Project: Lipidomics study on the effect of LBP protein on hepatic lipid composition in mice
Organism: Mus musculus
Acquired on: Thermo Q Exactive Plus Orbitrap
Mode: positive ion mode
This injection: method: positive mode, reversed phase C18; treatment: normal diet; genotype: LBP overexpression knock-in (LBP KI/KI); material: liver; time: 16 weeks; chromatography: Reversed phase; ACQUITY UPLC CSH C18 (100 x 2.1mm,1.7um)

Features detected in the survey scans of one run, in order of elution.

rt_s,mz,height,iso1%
744,897.6406,5.4e5,56
744,1242.5104,5.2e5,-
744,426.3208,5.1e5,50
744,913.6115,5.0e5,70
744,203.6693,5.0e5,-
744,893.6276,4.4e5,79
744,842.6674,4.3e5,-
744,208.9139,4.2e5,-
744,833.1631,4.1e5,-
744,840.6452,4.1e5,91
744,203.6754,3.3e5,-
744,965.6287,2.9e5,56
744,920.6457,2.8e5,-
744,208.9201,2.8e5,-
744,864.6487,2.8e5,102
744,912.6064,2.8e5,-
744,981.6000,2.4e5,65
744,881.6616,2.3e5,-
744,209.1647,2.3e5,-
744,1049.5888,2.3e5,-
744,980.5940,2.1e5,-
744,870.1650,2.0e5,-
744,833.6618,2.0e5,-
744,900.6468,1.9e5,-
744,874.6382,1.8e5,97
744,908.6311,1.7e5,109
744,825.6707,1.5e5,-
744,919.6276,1.5e5,-
744,824.6666,1.3e5,-
744,316.2495,1.3e5,-
744,546.4392,1.2e5,-
744,963.6207,1.1e5,-
744,273.1346,1.0e5,-
744,225.1133,9.6e4,-
744,344.2441,9.5e4,-
746,968.7048,4.1e5,65
746,795.6138,3.7e5,66
746,1430.1921,3.3e5,83
746,892.6845,2.7e5,-
746,586.5429,2.2e5,-
746,935.5983,1.4e5,-
746,260.1502,9.8e4,-
746,862.1375,9.8e4,-
746,811.5926,9.8e4,-
747,1221.3511,1.1e6,106
747,1220.3497,8.4e5,-
747,838.6324,6.4e5,49
747,690.6069,6.3e5,47
747,732.5940,5.1e5,48
747,946.7229,4.0e5,-
747,822.6614,3.9e5,84
747,688.5906,2.5e5,-
747,819.6556,1.4e5,-
747,1033.6175,1.4e5,-
747,626.5387,1.3e5,-
747,299.1867,1.2e5,-
747,906.6229,1.1e5,-
747,404.3027,9.8e4,-
747,399.3486,9.1e4,-
747,491.3778,8.7e4,-
749,825.6279,1.5e6,32
749,1212.0392,1.2e6,77
749,577.5212,6.7e5,40
749,819.6978,4.3e5,57
749,782.6099,3.4e5,-
749,693.5460,3.2e5,-
749,1405.1826,3.2e5,-
749,679.4853,2.3e5,-
749,202.4102,2.2e5,-
749,856.6532,1.4e5,-
749,954.5807,1.0e5,-
749,681.4889,1.0e5,-
749,906.2643,8.8e4,-
750,877.6420,1.7e6,53
750,810.1560,4.5e5,-
750,945.6306,4.4e5,65
750,866.6617,4.2e5,-
750,871.6246,3.2e5,68
750,887.5972,3.2e5,51
750,867.6132,2.5e5,68
750,929.6036,2.4e5,-
750,907.6226,2.1e5,-
750,756.5925,2.0e5,-
750,1013.6185,1.9e5,-
750,939.6129,1.8e5,-
750,886.5903,1.4e5,-
751,1238.0555,9.2e5,85
751,1007.6033,1.4e5,-
751,244.1917,9.8e4,-
751,808.5864,9.5e4,-
751,315.2546,9.5e4,-
751,264.1972,9.2e4,-
753,339.2907,1.2e6,20
753,1264.0712,1.0e6,93
753,603.5379,7.5e5,48
753,711.5183,7.2e5,50
753,666.6070,4.6e5,45
753,701.4897,2.0e5,-
753,621.5497,1.8e5,-
753,757.5984,1.7e5,-
754,876.8053,1.0e6,58
754,874.7895,7.4e5,-
754,1041.3421,2.6e5,-
754,850.7891,2.4e5,-
754,806.5734,2.4e5,-
754,810.6054,1.8e5,-
754,759.5760,1.6e5,-
754,609.4564,1.0e5,-
754,630.6223,8.9e4,-
756,822.6464,1.3e5,59
757,782.6549,3.2e5,48
757,868.6837,3.0e5,63
757,698.2586,9.7e4,-
759,550.6319,1.3e5,-
761,664.5920,1.3e6,45
761,685.5215,7.5e5,42
761,842.6687,4.0e5,59
761,758.6095,2.3e5,-
761,746.6126,2.2e5,-
761,759.6141,2.0e5,-
761,751.5670,1.7e5,-
763,774.6058,7.0e5,59
763,494.5325,5.7e5,38
763,796.5871,2.8e5,41
763,818.5691,1.3e5,-
763,748.5895,9.8e4,-
764,642.5840,2.0e6,45
764,620.6018,1.1e6,43
764,602.5912,5.3e5,42
764,658.5583,1.7e5,-
764,800.6224,1.6e5,70
764,765.6464,9.0e4,-
767,616.5679,1.3e6,39
767,594.5859,8.3e5,41
767,576.5748,3.9e5,43
768,810.6871,1.3e6,56
768,463.4508,1.2e6,31
768,792.6751,2.5e5,60
768,632.5415,1.2e5,-
770,815.7043,7.9e5,46
770,837.6866,1.9e5,55
770,824.6221,1.4e5,-
771,628.6064,8.8e5,42
771,684.5738,3.2e5,50
771,752.6446,1.7e5,-
771,704.6712,1.2e5,-
771,693.5472,1.2e5,-
772,876.8057,3.2e5,-
772,874.7899,2.3e5,-
772,494.5325,1.9e5,-
772,822.6284,1.6e5,-
772,434.8545,9.1e4,-
772,688.5925,8.7e4,-
774,784.6708,1.4e6,51
774,766.6598,3.0e5,47
774,228.2698,9.8e4,-
775,642.5841,1.2e6,40
775,620.6020,6.3e5,-
775,789.6889,5.1e5,54
775,602.5911,2.8e5,50
775,757.6000,2.7e5,-
775,658.5555,1.2e5,-
775,753.6476,1.0e5,-
775,496.4235,1.0e5,-
777,827.7055,5.4e5,57
777,685.5211,4.0e5,46
777,522.4463,2.0e5,-
778,669.5477,1.2e6,45
778,664.5923,6.2e5,46
778,783.6159,1.8e5,59
778,849.6872,1.3e5,-
778,778.6604,9.5e4,64
779,960.7400,1.3e5,-
779,982.7226,9.4e4,-
781,681.5473,2.0e5,-
781,654.5710,1.1e5,56
782,891.6589,9.9e5,56
782,833.7150,4.2e5,60
782,839.6443,3.0e5,54
782,881.6289,2.1e5,-
782,901.6143,2.1e5,-
782,200.4190,2.0e5,-
782,631.5319,1.9e5,38
782,953.6298,1.4e5,-
782,921.6382,1.4e5,-
782,855.6972,1.4e5,-
782,420.3213,9.5e4,-
784,959.6460,2.9e5,62
784,740.6446,2.8e5,54
784,885.6410,2.3e5,62
784,761.5714,1.6e5,-
784,1027.6356,1.4e5,60
784,949.6175,1.1e5,-
784,943.6210,1.0e5,-
784,200.6698,1.0e5,-
784,969.6011,9.8e4,-
784,908.6475,9.7e4,-
785,745.6000,4.5e5,54
785,657.5477,1.9e5,-
785,776.6575,1.5e5,-
